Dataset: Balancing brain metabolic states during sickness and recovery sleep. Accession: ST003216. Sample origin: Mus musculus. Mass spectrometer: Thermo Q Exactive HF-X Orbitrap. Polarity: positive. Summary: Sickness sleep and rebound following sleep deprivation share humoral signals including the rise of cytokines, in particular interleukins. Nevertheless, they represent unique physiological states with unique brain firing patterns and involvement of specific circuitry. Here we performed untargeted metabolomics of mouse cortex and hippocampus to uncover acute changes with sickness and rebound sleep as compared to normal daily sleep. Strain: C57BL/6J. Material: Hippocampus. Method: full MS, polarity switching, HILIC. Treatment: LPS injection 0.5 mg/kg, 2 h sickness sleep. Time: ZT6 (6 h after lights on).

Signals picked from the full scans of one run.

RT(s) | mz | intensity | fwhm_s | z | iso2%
90 | 375.3099 | 2.2e6 | 17 | - | -
90 | 345.2743 | 1.9e6 | 17 | - | -
90 | 327.3276 | 1.5e6 | 19 | - | -
90 | 435.2468 | 1.5e6 | 18 | - | -
90 | 595.6128 | 1.5e6 | 16 | - | -
90 | 387.1926 | 1.4e6 | 13 | - | -
90 | 373.2944 | 1.4e6 | 14 | - | -
90 | 780.5523 | 1.3e6 | 19 | - | -
90 | 104.0530 | 1.1e6 | 16 | - | -
90 | 121.1011 | 9.4e5 | 7 | - | -
90 | 142.1226 | 9.2e5 | 19 | - | -
90 | 226.2163 | 8.8e5 | 18 | - | -
90 | 86.9505 | 8.3e5 | 14 | - | -
90 | 190.1462 | 8.3e5 | 12 | - | -
90 | 512.4155 | 6.5e5 | 10 | - | -
90 | 297.2616 | 5.0e5 | 9 | - | -
90 | 396.3104 | 4.7e5 | 9 | - | -
91 | 270.2788 | 6.3e6 | 12 | 1 | -
91 | 103.8011 | 5.5e6 | 16 | - | -
91 | 397.2003 | 5.0e6 | 12 | 1 | -
91 | 734.6047 | 4.1e6 | 16 | 1 | 12
91 | 381.2970 | 3.5e6 | 20 | - | -
91 | 71.3237 | 2.7e6 | 19 | - | -
91 | 108.0577 | 2.6e6 | 16 | - | -
91 | 299.2578 | 2.1e6 | 11 | - | -
91 | 108.0589 | 2.1e6 | 16 | - | -
91 | 243.6843 | 1.8e6 | 6 | - | -
91 | 104.0619 | 1.8e6 | 14 | - | -
91 | 141.8935 | 1.7e6 | 16 | - | -
91 | 104.0519 | 1.5e6 | 14 | - | -
91 | 141.8953 | 1.4e6 | 14 | - | -
91 | 301.2928 | 1.3e6 | 12 | - | -
91 | 85.0283 | 1.1e6 | 14 | - | -
91 | 473.2639 | 9.2e5 | 28 | - | -
91 | 147.0651 | 8.2e5 | 25 | - | -
91 | 108.3087 | 7.9e5 | 16 | - | -
91 | 99.0440 | 7.5e5 | 11 | - | -
91 | 304.2877 | 6.3e5 | 9 | - | -
91 | 85.1262 | 6.2e5 | 12 | - | -
91 | 81.3289 | 5.5e5 | 21 | - | -
92 | 103.8022 | 4.5e6 | 14 | - | -
92 | 295.1171 | 3.9e6 | 14 | - | -
92 | 71.3231 | 3.7e6 | 18 | - | -
92 | 313.2734 | 3.6e6 | 9 | - | -
92 | 642.6021 | 3.4e6 | 9 | 1 | -
92 | 331.2838 | 3.2e6 | 7 | - | -
92 | 159.0651 | 3.2e6 | 10 | - | -
92 | 846.4409 | 2.8e6 | 9 | 1 | -
92 | 348.3102 | 2.7e6 | 6 | - | -
92 | 312.2527 | 2.4e6 | 14 | - | -
92 | 103.0541 | 2.3e6 | 9 | - | -
92 | 95.0855 | 2.2e6 | 20 | - | -
92 | 698.4982 | 2.0e6 | 16 | 1 | -
92 | 285.3356 | 2.0e6 | 16 | - | -
92 | 316.2843 | 1.9e6 | 14 | - | -
92 | 263.1274 | 1.8e6 | 14 | - | -
92 | 553.5660 | 1.8e6 | 8 | - | -
92 | 282.9056 | 1.7e6 | 11 | - | -
92 | 254.2476 | 1.7e6 | 13 | - | -
92 | 285.6934 | 1.6e6 | 12 | - | -
92 | 72.0431 | 1.4e6 | 13 | - | -
92 | 344.2216 | 1.3e6 | 12 | - | -
92 | 279.2315 | 1.1e6 | 19 | - | -
92 | 133.0632 | 8.2e5 | 14 | - | -
92 | 401.3410 | 8.1e5 | 9 | - | -
92 | 571.2853 | 7.9e5 | 13 | - | -
92 | 142.1459 | 7.7e5 | 11 | - | -
92 | 142.1446 | 7.5e5 | 14 | - | -
92 | 294.2425 | 6.9e5 | 8 | - | -
92 | 108.3096 | 6.5e5 | 13 | - | -
92 | 238.9222 | 6.3e5 | 22 | - | -
92 | 191.1428 | 6.2e5 | 14 | - | -
92 | 195.1378 | 5.9e5 | 16 | - | -
93 | 297.2898 | 4.4e6 | 16 | 1 | -
93 | 731.6056 | 3.5e6 | 18 | 1 | -
93 | 565.5660 | 3.4e6 | 12 | 1 | -
93 | 415.2777 | 2.8e6 | 12 | 1 | -
93 | 357.2994 | 2.6e6 | 17 | - | -
93 | 296.2580 | 2.5e6 | 19 | - | -
93 | 415.2329 | 1.8e6 | 8 | - | -
93 | 415.1461 | 1.7e6 | 16 | - | -
93 | 763.5932 | 1.7e6 | 14 | - | -
93 | 242.2475 | 1.5e6 | 9 | - | -
93 | 129.0545 | 1.3e6 | 13 | - | -
93 | 706.5370 | 9.6e5 | 12 | - | -
93 | 109.0648 | 9.0e5 | 22 | - | -
93 | 163.0752 | 8.3e5 | 22 | - | -
93 | 460.2689 | 8.2e5 | 9 | - | -
93 | 203.1064 | 5.3e5 | 9 | - | -
93 | 193.1587 | 5.2e5 | 11 | - | -
93 | 457.2372 | 5.1e5 | 12 | - | -
94 | 250.1799 | 4.6e6 | 13 | 1 | -
94 | 415.1961 | 4.3e6 | 13 | - | -
94 | 729.5894 | 4.0e6 | 11 | 1 | -
94 | 243.1827 | 3.2e6 | 14 | - | -
94 | 441.2073 | 3.1e6 | 19 | 1 | -
94 | 228.2320 | 3.0e6 | 14 | - | -
94 | 105.0698 | 2.9e6 | 19 | - | -
94 | 226.1799 | 2.7e6 | 17 | - | -
94 | 270.2426 | 2.2e6 | 14 | - | -
94 | 387.1798 | 2.0e6 | 11 | - | -
94 | 511.5191 | 1.9e6 | 11 | 1 | -
94 | 123.1167 | 1.6e6 | 18 | - | -
94 | 265.2523 | 1.6e6 | 11 | - | -
94 | 280.2635 | 1.6e6 | 17 | - | -
94 | 242.2111 | 1.4e6 | 11 | - | -
94 | 276.2321 | 1.4e6 | 12 | - | -
94 | 404.2062 | 1.3e6 | 12 | - | -
94 | 170.1174 | 1.3e6 | 18 | - | -
94 | 798.5315 | 1.2e6 | 16 | - | -
94 | 314.2684 | 1.2e6 | 10 | - | -
94 | 108.0888 | 1.2e6 | 16 | - | -
94 | 263.2366 | 1.2e6 | 20 | - | -
94 | 385.3306 | 1.1e6 | 16 | - | -
94 | 149.0596 | 1.1e6 | 28 | - | -
94 | 83.0490 | 1.1e6 | 16 | - | -
94 | 125.0960 | 1.0e6 | 18 | - | -
94 | 417.3356 | 9.2e5 | 8 | - | -
94 | 415.2583 | 6.4e5 | 11 | - | -
94 | 483.4880 | 6.1e5 | 8 | - | -
95 | 194.1119 | 3.5e6 | 9 | - | -
95 | 260.1854 | 3.0e6 | 10 | - | -
95 | 200.2007 | 2.8e6 | 12 | - | -
95 | 244.1906 | 2.1e6 | 8 | - | -
95 | 518.2741 | 1.6e6 | 13 | - | -
95 | 316.2116 | 1.1e6 | 11 | - | -
95 | 530.3238 | 1.1e6 | 18 | - | -
95 | 650.4386 | 8.5e5 | 14 | - | -
95 | 278.1516 | 8.5e5 | 6 | - | -
95 | 214.2163 | 8.0e5 | 17 | - | -
95 | 170.1538 | 7.7e5 | 10 | - | -
95 | 440.2109 | 7.1e5 | 6 | - | -
95 | 517.4286 | 6.9e5 | 6 | - | -
95 | 221.1170 | 6.8e5 | 11 | - | -
95 | 256.2977 | 6.7e5 | 17 | - | -
95 | 141.0909 | 5.5e5 | 23 | - | -
95 | 257.2607 | 5.3e5 | 12 | - | -
97 | 300.2895 | 2.9e6 | 19 | - | -
97 | 284.2599 | 1.7e6 | 23 | - | -
97 | 432.2232 | 1.3e6 | 10 | - | -
97 | 622.4069 | 9.6e5 | 9 | - | -
97 | 81.0698 | 9.3e5 | 23 | - | -
97 | 95.0491 | 8.9e5 | 21 | - | -
97 | 393.2509 | 6.4e5 | 10 | - | -
97 | 776.5576 | 4.9e5 | 6 | - | -
98 | 228.1956 | 5.4e6 | 12 | 1 | -
98 | 230.2113 | 4.2e6 | 13 | 1 | -
98 | 464.3132 | 2.3e6 | 13 | 1 | -
98 | 214.1799 | 2.1e6 | 10 | - | -
98 | 415.2820 | 1.8e6 | 7 | - | -
98 | 458.2339 | 1.6e6 | 13 | - | -
98 | 198.1852 | 1.5e6 | 19 | - | -
98 | 292.1750 | 1.4e6 | 10 | - | -
98 | 703.5739 | 1.3e6 | 10 | - | -
98 | 361.2732 | 1.3e6 | 20 | - | -
98 | 231.1701 | 1.1e6 | 9 | - | -
98 | 212.2007 | 1.1e6 | 13 | - | -
98 | 432.1670 | 1.0e6 | 18 | - | -
98 | 111.0440 | 1.0e6 | 21 | - | -
98 | 285.2841 | 9.9e5 | 13 | - | -
98 | 466.3287 | 9.4e5 | 12 | - | -
98 | 323.3054 | 8.2e5 | 9 | - | -
98 | 750.5426 | 7.5e5 | 8 | - | -
98 | 216.0688 | 7.2e5 | 11 | - | -
98 | 620.3915 | 6.4e5 | 10 | - | -
98 | 280.1630 | 4.4e5 | 18 | - | -
98 | 358.3027 | 3.8e5 | 9 | - | -
99 | 502.2921 | 6.0e6 | 11 | 1 | -
99 | 258.2700 | 1.7e6 | 18 | - | -
99 | 200.1644 | 1.4e6 | 11 | - | -
99 | 580.3604 | 1.3e6 | 13 | - | -
99 | 269.1938 | 1.2e6 | 9 | - | -
99 | 594.3759 | 1.1e6 | 12 | - | -
99 | 123.0803 | 1.1e6 | 25 | - | -
99 | 608.3917 | 7.7e5 | 12 | - | -
99 | 332.2792 | 6.8e5 | 8 | - | -
100 | 480.3079 | 3.3e6 | 11 | 1 | -
100 | 482.3235 | 2.3e6 | 12 | - | -
100 | 153.0909 | 1.5e6 | 19 | - | -
100 | 212.1643 | 1.1e6 | 11 | - | -
100 | 204.0688 | 9.4e5 | 9 | - | -
100 | 169.1223 | 8.0e5 | 13 | - | -
100 | 169.0858 | 7.6e5 | 23 | - | -
100 | 165.1134 | 6.9e5 | 13 | - | -
100 | 274.2009 | 6.5e5 | 9 | - | -
100 | 101.0597 | 6.4e5 | 50 | - | -
100 | 249.1847 | 3.9e5 | 8 | - | -
101 | 97.0648 | 1.3e6 | 15 | - | -
101 | 388.2535 | 1.3e6 | 9 | - | -
101 | 129.0909 | 7.9e5 | 36 | - | -
101 | 113.0596 | 7.4e5 | 17 | - | -
101 | 211.1692 | 6.8e5 | 6 | - | -
101 | 219.1740 | 6.4e5 | 13 | - | -
102 | 186.1488 | 1.1e6 | 12 | - | -
102 | 476.3060 | 7.8e5 | 8 | - | -
102 | 136.1121 | 6.6e5 | 8 | - | -
102 | 139.1117 | 6.4e5 | 29 | - | -
102 | 230.1398 | 5.4e5 | 10 | - | -
103 | 206.1750 | 5.9e6 | 10 | - | -
103 | 156.1383 | 5.9e6 | 15 | - | -
103 | 568.3392 | 5.5e6 | 10 | 1 | 7
103 | 424.3416 | 4.0e6 | 10 | 1 | -
103 | 550.3862 | 1.5e6 | 12 | 1 | -
103 | 428.3731 | 1.4e6 | 10 | - | -
103 | 260.2219 | 1.1e6 | 12 | - | -
103 | 344.3268 | 7.1e5 | 21 | - | -
103 | 438.2978 | 6.7e5 | 10 | - | -
103 | 193.1335 | 6.6e5 | 13 | - | -
103 | 278.1597 | 5.8e5 | 12 | - | -
104 | 220.1096 | 2.9e6 | 8 | - | -
104 | 347.2211 | 2.6e6 | 8 | - | -
104 | 184.0732 | 2.5e6 | 7 | - | -
104 | 122.0964 | 1.9e6 | 8 | - | -
104 | 344.2276 | 1.9e6 | 6 | - | -
104 | 446.3260 | 9.6e5 | 9 | - | -
104 | 422.3259 | 9.0e5 | 8 | - | -
104 | 546.3550 | 8.7e5 | 7 | - | -
104 | 396.3103 | 8.1e5 | 11 | - | -
104 | 146.1175 | 5.0e5 | 17 | - | -
104 | 104.1069 | 4.6e5 | 7 | - | -
105 | 420.2587 | 3.9e6 | 7 | - | -
105 | 135.1015 | 3.6e6 | 32 | - | -
105 | 256.1307 | 2.5e6 | 6 | - | -
105 | 510.3546 | 1.1e6 | 6 | - | -
105 | 155.1065 | 1.1e6 | 28 | - | -
105 | 232.1905 | 9.9e5 | 13 | - | -
105 | 108.0807 | 8.9e5 | 11 | - | -
105 | 371.3265 | 8.3e5 | 6 | - | -
105 | 292.2115 | 7.9e5 | 6 | - | -
105 | 71.0733 | 6.6e5 | 9 | - | -
105 | 130.5870 | 6.0e5 | 7 | - | -
105 | 508.3757 | 5.5e5 | 4 | - | -
105 | 268.2631 | 4.7e5 | 7 | - | -
105 | 130.5884 | 4.5e5 | 6 | - | -
107 | 520.3394 | 4.1e6 | 8 | 1 | -
107 | 300.2013 | 2.3e6 | 6 | - | -
107 | 283.1751 | 2.0e6 | 4 | - | -
107 | 124.0831 | 1.5e6 | 7 | - | -
107 | 130.1227 | 1.1e6 | 4 | - | -
107 | 346.2221 | 1.1e6 | 4 | - | -
107 | 254.1148 | 9.8e5 | 9 | - | -
107 | 253.1545 | 7.6e5 | 18 | - | -
107 | 207.1783 | 7.3e5 | 9 | - | -
107 | 158.1175 | 6.8e5 | 9 | - | -
107 | 518.3210 | 6.3e5 | 10 | - | -
108 | 370.2947 | 5.6e6 | 4 | 1 | -
108 | 494.3237 | 4.2e6 | 6 | 1 | 26
108 | 256.1752 | 2.1e6 | 6 | - | -
108 | 185.1284 | 1.8e6 | 7 | - | -
108 | 442.3520 | 1.5e6 | 4 | - | -
108 | 183.1016 | 7.3e5 | 22 | - | -
108 | 313.1754 | 6.1e5 | 11 | - | -
108 | 174.1125 | 5.8e5 | 11 | - | -
108 | 89.0790 | 5.7e5 | 11 | - | -
108 | 193.1223 | 5.1e5 | 15 | - | -
108 | 171.1015 | 4.1e5 | 7 | - | -
108 | 160.1332 | 4.1e5 | 4 | - | -
108 | 83.0491 | 3.6e5 | 8 | - | -
108 | 99.0440 | 3.3e5 | 9 | - | -
109 | 239.1487 | 4.6e6 | 3 | - | -
109 | 310.1773 | 4.1e6 | 3 | - | -
109 | 116.1069 | 2.8e6 | 6 | - | -
109 | 245.1381 | 2.5e6 | 4 | - | -
109 | 172.0967 | 2.4e6 | 4 | - | -
109 | 176.0376 | 2.3e6 | 3 | - | -
109 | 176.1281 | 2.3e6 | 4 | - | -
109 | 98.0964 | 2.0e6 | 4 | - | -
109 | 188.1281 | 2.0e6 | 6 | - | -
109 | 170.1175 | 1.8e6 | 4 | - | -
109 | 238.1201 | 1.8e6 | 4 | - | -
109 | 151.0964 | 1.8e6 | 4 | - | -
109 | 158.0811 | 1.8e6 | 4 | - | -
109 | 166.0974 | 1.7e6 | 9 | - | -
109 | 98.0712 | 1.7e6 | 4 | - | -
109 | 144.1019 | 1.5e6 | 7 | - | -
109 | 160.0967 | 1.4e6 | 6 | - | -
109 | 227.1277 | 1.3e6 | 4 | - | -
109 | 236.1662 | 1.2e6 | 3 | - | -
109 | 188.0917 | 1.2e6 | 6 | - | -
109 | 240.2319 | 1.1e6 | 7 | - | -
109 | 193.1567 | 1.1e6 | 3 | - | -
109 | 304.1574 | 9.7e5 | 7 | - | -
109 | 116.0706 | 8.8e5 | 11 | - | -
109 | 111.0804 | 8.8e5 | 34 | - | -
109 | 126.0549 | 7.6e5 | 7 | - | -
109 | 204.1229 | 7.2e5 | 10 | - | -
109 | 127.0753 | 6.8e5 | 21 | - | -
109 | 112.0869 | 6.6e5 | 11 | - | -
109 | 187.0965 | 6.6e5 | 3 | - | -
109 | 213.1231 | 6.1e5 | 9 | - | -
109 | 137.0961 | 5.4e5 | 15 | - | -
109 | 186.1124 | 4.5e5 | 7 | - | -
110 | 204.0532 | 2.2e6 | 4 | - | -
110 | 100.0757 | 1.6e6 | 17 | - | -
110 | 141.0658 | 9.8e5 | 4 | - | -
110 | 167.1066 | 5.7e5 | 12 | - | -
110 | 228.1229 | 5.6e5 | 4 | - | -
110 | 308.0909 | 4.7e5 | 11 | - | -
110 | 155.0702 | 4.1e5 | 8 | - | -
111 | 232.1542 | 2.7e6 | 4 | - | -
111 | 239.1058 | 1.5e6 | 6 | - | -
111 | 148.0968 | 6.1e5 | 17 | - | -
112 | 224.1280 | 3.5e6 | 16 | - | -
112 | 194.1175 | 2.4e6 | 11 | - | -
112 | 212.0696 | 1.1e6 | 16 | - | -
112 | 213.0948 | 9.1e5 | 16 | - | -
112 | 119.0894 | 7.9e5 | 13 | - | -
112 | 554.3811 | 7.3e5 | 13 | - | -
112 | 387.3576 | 6.9e5 | 10 | - | -
112 | 147.0804 | 6.4e5 | 8 | - | -
112 | 369.3513 | 5.1e5 | 10 | - | -
112 | 120.0655 | 4.7e5 | 10 | - | -
113 | 381.2970 | 2.0e6 | 18 | - | -
113 | 125.0362 | 1.3e6 | 8 | - | -
113 | 212.0889 | 1.2e6 | 7 | - | -
113 | 212.0868 | 6.6e5 | 7 | - | -
113 | 327.0076 | 6.4e5 | 78 | - | -
113 | 213.0921 | 5.5e5 | 15 | - | -
113 | 168.0689 | 5.5e5 | 12 | - | -
113 | 244.1179 | 5.2e5 | 11 | - | -
113 | 79.0212 | 4.9e5 | 15 | - | -
113 | 193.0947 | 3.4e5 | 6 | - | -
113 | 382.1999 | 3.1e5 | 6 | - | -
114 | 176.9712 | 3.0e6 | 10 | - | -
114 | 130.0499 | 2.2e6 | 40 | - | -
114 | 86.0600 | 1.7e6 | 68 | - | -
114 | 127.1117 | 5.9e5 | 47 | - | -
114 | 177.0870 | 5.3e5 | 6 | - | -
114 | 105.0698 | 3.7e5 | 9 | - | -
114 | 222.1123 | 3.6e5 | 7 | - | -
116 | 198.9532 | 6.0e5 | 9 | - | -
116 | 73.0647 | 5.2e5 | 63 | - | -
116 | 410.0405 | 3.4e5 | 8 | - | -
117 | 210.1336 | 4.9e6 | 16 | - | -
117 | 196.0802 | 7.6e5 | 16 | - | -
118 | 423.1824 | 1.4e6 | 16 | 1 | -
118 | 212.0998 | 1.2e6 | 10 | - | -
118 | 315.1581 | 1.2e6 | 15 | 1 | -
118 | 446.1189 | 6.8e5 | 72 | - | -
118 | 249.1847 | 2.9e5 | 64 | - | -
119 | 234.0769 | 4.0e6 | 22 | 1 | -
119 | 250.0507 | 1.5e6 | 24 | - | -
119 | 157.1223 | 4.2e5 | 38 | - | -
119 | 382.3004 | 3.9e5 | 19 | - | -
120 | 122.0811 | 2.4e6 | 20 | - | -
120 | 212.0902 | 1.2e6 | 8 | - | -
120 | 445.1643 | 4.8e5 | 17 | - | -
120 | 538.1617 | 2.8e5 | 46 | - | -
122 | 184.1696 | 3.2e6 | 10 | 1 | -
125 | 144.9821 | 2.7e6 | 7 | - | -
125 | 314.1463 | 4.5e5 | 198 | - | -
126 | 212.0902 | 8.6e5 | 4 | - | -
128 | 123.0659 | 5.6e5 | 9 | - | -
129 | 123.0525 | 6.0e5 | 12 | - | -
132 | 235.9128 | 5.6e5 | 11 | - | -
133 | 174.1488 | 3.6e6 | 9 | - | -
135 | 233.9146 | 5.8e5 | 10 | - | -
136 | 162.0583 | 1.0e6 | 15 | 1 | -
136 | 123.0447 | 7.2e5 | 7 | - | -
137 | 223.0558 | 4.2e5 | 29 | - | -
139 | 194.0846 | 4.0e6 | 13 | - | -
140 | 222.0525 | 5.4e6 | 30 | - | -
140 | 123.0663 | 7.9e5 | 11 | - | -
145 | 199.0559 | 8.3e5 | 47 | - | -
145 | 85.0759 | 6.6e5 | 4 | - | -
146 | 202.1743 | 6.6e5 | 12 | - | -
148 | 123.0664 | 7.9e5 | 8 | - | -
148 | 303.0736 | 3.0e5 | 34 | - | -
149 | 123.0525 | 9.4e5 | 13 | - | -
149 | 123.0446 | 9.2e5 | 6 | - | -
149 | 124.0523 | 8.2e5 | 29 | - | -
149 | 190.0498 | 8.0e5 | 54 | - | -
150 | 114.0662 | 4.2e6 | 54 | - | -
150 | 126.1025 | 2.6e6 | 7 | - | -
150 | 544.4565 | 1.5e6 | 117 | - | -
150 | 87.0917 | 1.3e6 | 10 | - | -
150 | 241.1544 | 5.4e5 | 54 | - | -
150 | 202.1572 | 5.1e5 | 10 | - | -
150 | 102.1277 | 3.9e5 | 47 | - | -
150 | 134.0811 | 3.0e5 | 37 | - | -
151 | 489.3973 | 4.6e5 | 45 | - | -
153 | 663.4528 | 5.3e5 | 47 | - | -
154 | 74.0600 | 1.8e6 | 13 | - | -
154 | 104.1069 | 7.5e5 | 41 | - | -
155 | 276.1955 | 6.0e5 | 29 | - | -
156 | 327.2525 | 1.4e6 | 57 | - | -
156 | 383.3150 | 4.6e5 | 43 | - | -
156 | 339.3446 | 3.0e5 | 57 | - | -
158 | 102.0913 | 3.6e6 | 18 | - | -
158 | 202.1825 | 2.4e6 | 4 | - | -
158 | 127.0865 | 1.0e6 | 26 | - | -
158 | 119.0815 | 5.3e5 | 18 | - | -
160 | 202.1743 | 1.0e6 | 12 | - | -
160 | 517.4288 | 8.2e5 | 49 | 1 | -
160 | 134.0447 | 3.6e5 | 63 | - | -
161 | 135.1015 | 3.9e6 | 29 | - | -
161 | 74.0600 | 3.2e6 | 9 | - | -
161 | 132.1019 | 2.6e6 | 9 | - | -
163 | 97.0760 | 4.1e6 | 10 | - | -
163 | 177.1135 | 1.1e6 | 4 | - | -
